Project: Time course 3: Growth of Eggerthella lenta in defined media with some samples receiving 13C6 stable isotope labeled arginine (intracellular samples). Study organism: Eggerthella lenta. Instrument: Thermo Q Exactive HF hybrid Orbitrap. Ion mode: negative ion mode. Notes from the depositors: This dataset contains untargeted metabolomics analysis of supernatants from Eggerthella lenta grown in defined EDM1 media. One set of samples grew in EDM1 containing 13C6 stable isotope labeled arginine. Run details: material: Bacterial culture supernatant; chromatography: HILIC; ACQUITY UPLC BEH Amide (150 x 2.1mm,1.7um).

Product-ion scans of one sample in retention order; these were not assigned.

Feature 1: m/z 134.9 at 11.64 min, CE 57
+++, above 30% of base peak at m/z 134.9.
+, below 10% at m/z 75.0	134.7	134.8	134.9.

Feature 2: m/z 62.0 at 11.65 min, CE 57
+++, above 30% of base peak at m/z 62.0.

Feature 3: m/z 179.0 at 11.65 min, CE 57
+++, above 30% of base peak at m/z 91.0	135.0	179.0.
++, 10-30% at m/z 95.0.
+, below 10% at m/z 104.9.

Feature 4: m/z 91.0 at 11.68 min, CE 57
+++, above 30% of base peak at m/z 51.6	55.6	62.9	69.2.

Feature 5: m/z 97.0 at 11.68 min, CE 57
+++, above 30% of base peak at m/z 79.0	97.0.
++, 10-30% at m/z 97.0.
+, below 10% at m/z 80.0.

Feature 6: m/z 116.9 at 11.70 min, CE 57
+++, above 30% of base peak at m/z 73.0	99.9	116.9.
++, 10-30% at m/z 117.0.
+, below 10% at m/z 99.0.

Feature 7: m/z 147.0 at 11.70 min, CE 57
+++, above 30% of base peak at m/z 62.0.
+, below 10% at m/z 102.9	123.9.

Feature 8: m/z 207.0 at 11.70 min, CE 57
+++, above 30% of base peak at m/z 119.0	163.0	207.0.
++, 10-30% at m/z 75.0.

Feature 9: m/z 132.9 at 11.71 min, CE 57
+++, above 30% of base peak at m/z 132.9.
+, below 10% at m/z 68.0	72.4	96.4	102.4	104.9	119.4	132.8	132.9.

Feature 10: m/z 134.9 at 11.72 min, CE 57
+++, above 30% of base peak at m/z 134.9.
+, below 10% at m/z 101.1	113.8	134.8.

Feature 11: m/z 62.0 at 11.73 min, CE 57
+++, above 30% of base peak at m/z 62.0.

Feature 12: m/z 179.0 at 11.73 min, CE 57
+++, above 30% of base peak at m/z 91.0	135.0	179.0.
++, 10-30% at m/z 95.0.
+, below 10% at m/z 104.9.

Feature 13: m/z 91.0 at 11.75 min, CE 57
+++, above 30% of base peak at m/z 58.3	61.2	65.6	65.7	67.2	69.7	70.2	70.5	71.5	71.7	74.1	76.6	78.4	83.0	84.3	85.8	87.5	88.0.

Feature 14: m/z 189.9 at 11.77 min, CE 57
+++, above 30% of base peak at m/z 62.0	102.9	143.9	161.9.
++, 10-30% at m/z 87.9	103.9	146.9	189.9.
+, below 10% at m/z 123.9	145.9.

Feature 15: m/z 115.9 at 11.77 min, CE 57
+++, above 30% of base peak at m/z 72.0	73.0	98.0	99.9	116.0.
++, 10-30% at m/z 99.0	116.0	116.1.
+, below 10% at m/z 60.0	62.3	70.0	81.6	82.0	88.0	89.0.

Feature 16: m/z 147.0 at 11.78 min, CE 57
+++, above 30% of base peak at m/z 62.0.
+, below 10% at m/z 102.9	123.9.

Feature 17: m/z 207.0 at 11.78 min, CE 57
+++, above 30% of base peak at m/z 75.0	119.0	163.0	207.0.
+, below 10% at m/z 62.0.

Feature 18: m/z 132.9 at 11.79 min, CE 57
+++, above 30% of base peak at m/z 132.9.
+, below 10% at m/z 89.6	132.6	132.8.

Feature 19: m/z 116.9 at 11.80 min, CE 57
+++, above 30% of base peak at m/z 73.0	99.9	116.9.
++, 10-30% at m/z 117.0.
+, below 10% at m/z 99.0	100.9.

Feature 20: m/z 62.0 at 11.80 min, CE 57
+++, above 30% of base peak at m/z 62.0.

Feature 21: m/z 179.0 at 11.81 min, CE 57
+++, above 30% of base peak at m/z 91.0	135.0	179.0.
++, 10-30% at m/z 95.0.
+, below 10% at m/z 104.9.

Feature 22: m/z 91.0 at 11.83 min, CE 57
+++, above 30% of base peak at m/z 55.6	64.6.

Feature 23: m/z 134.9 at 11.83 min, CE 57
+++, above 30% of base peak at m/z 134.9.
+, below 10% at m/z 65.0	76.9	134.8	134.9.

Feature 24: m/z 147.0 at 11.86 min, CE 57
+++, above 30% of base peak at m/z 62.0.
+, below 10% at m/z 102.9.

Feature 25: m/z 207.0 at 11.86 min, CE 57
+++, above 30% of base peak at m/z 75.0	119.0	163.0	207.0.
+, below 10% at m/z 62.0	95.0.

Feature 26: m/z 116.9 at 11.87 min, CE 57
+++, above 30% of base peak at m/z 73.0	99.9	116.9.
++, 10-30% at m/z 117.0.
+, below 10% at m/z 99.0.

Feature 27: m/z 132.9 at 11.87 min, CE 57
+++, above 30% of base peak at m/z 132.9.
+, below 10% at m/z 84.6	91.2	104.9	132.9.

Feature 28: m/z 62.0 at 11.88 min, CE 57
+++, above 30% of base peak at m/z 62.0.

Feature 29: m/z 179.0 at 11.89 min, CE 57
+++, above 30% of base peak at m/z 91.0	135.0	179.0.
++, 10-30% at m/z 95.0.
+, below 10% at m/z 104.9.

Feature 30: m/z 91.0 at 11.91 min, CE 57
+++, above 30% of base peak at m/z 54.8	65.2	84.0.

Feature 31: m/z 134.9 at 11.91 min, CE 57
+++, above 30% of base peak at m/z 134.9.
+, below 10% at m/z 58.4	60.2	90.2	104.9	134.9.

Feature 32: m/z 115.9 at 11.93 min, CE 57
+++, above 30% of base peak at m/z 72.0	73.0	98.0	99.9	116.0.
++, 10-30% at m/z 99.0	116.0	116.1.
+, below 10% at m/z 84.9	88.0	108.5	115.9.

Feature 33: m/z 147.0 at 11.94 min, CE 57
+++, above 30% of base peak at m/z 62.0.
+, below 10% at m/z 102.9	123.9.

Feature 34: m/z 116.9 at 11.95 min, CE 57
+++, above 30% of base peak at m/z 73.0	99.9	116.9.
++, 10-30% at m/z 117.0.
+, below 10% at m/z 99.0	100.9.

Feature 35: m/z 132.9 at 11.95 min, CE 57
+++, above 30% of base peak at m/z 132.9.
+, below 10% at m/z 66.8.

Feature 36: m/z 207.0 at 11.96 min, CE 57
+++, above 30% of base peak at m/z 75.0	119.0	163.0	207.0.
+, below 10% at m/z 62.0	95.0	159.9	163.9.

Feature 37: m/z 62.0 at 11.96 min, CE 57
+++, above 30% of base peak at m/z 62.0.

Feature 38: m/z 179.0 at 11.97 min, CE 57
+++, above 30% of base peak at m/z 91.0	135.0.
++, 10-30% at m/z 95.0	179.0.
+, below 10% at m/z 104.9	178.8.

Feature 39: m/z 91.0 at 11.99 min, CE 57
+++, above 30% of base peak at m/z 55.8	59.7	86.0	88.5.

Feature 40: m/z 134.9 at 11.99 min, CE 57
+++, above 30% of base peak at m/z 134.9.
+, below 10% at m/z 54.0	81.1	99.9	118.1	134.9.

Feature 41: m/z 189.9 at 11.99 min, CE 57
+++, above 30% of base peak at m/z 62.0	102.9	143.9	161.9.
++, 10-30% at m/z 87.9	146.9	189.9.
+, below 10% at m/z 103.9	123.9	145.9	162.9.

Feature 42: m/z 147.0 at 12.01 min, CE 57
+++, above 30% of base peak at m/z 62.0.
+, below 10% at m/z 102.9.

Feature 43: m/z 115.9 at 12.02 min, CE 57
+++, above 30% of base peak at m/z 72.0	73.0	98.0	99.9	116.0	116.1.
++, 10-30% at m/z 88.0	99.0	116.0.
+, below 10% at m/z 54.3	62.2	64.9	70.0	78.1	78.3	87.9	104.9.

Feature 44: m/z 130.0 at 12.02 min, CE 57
+++, above 30% of base peak at m/z 62.0	99.9	130.1.
++, 10-30% at m/z 86.1	88.0	112.0	115.9.
+, below 10% at m/z 64.9	67.8	76.8	104.9	130.1.
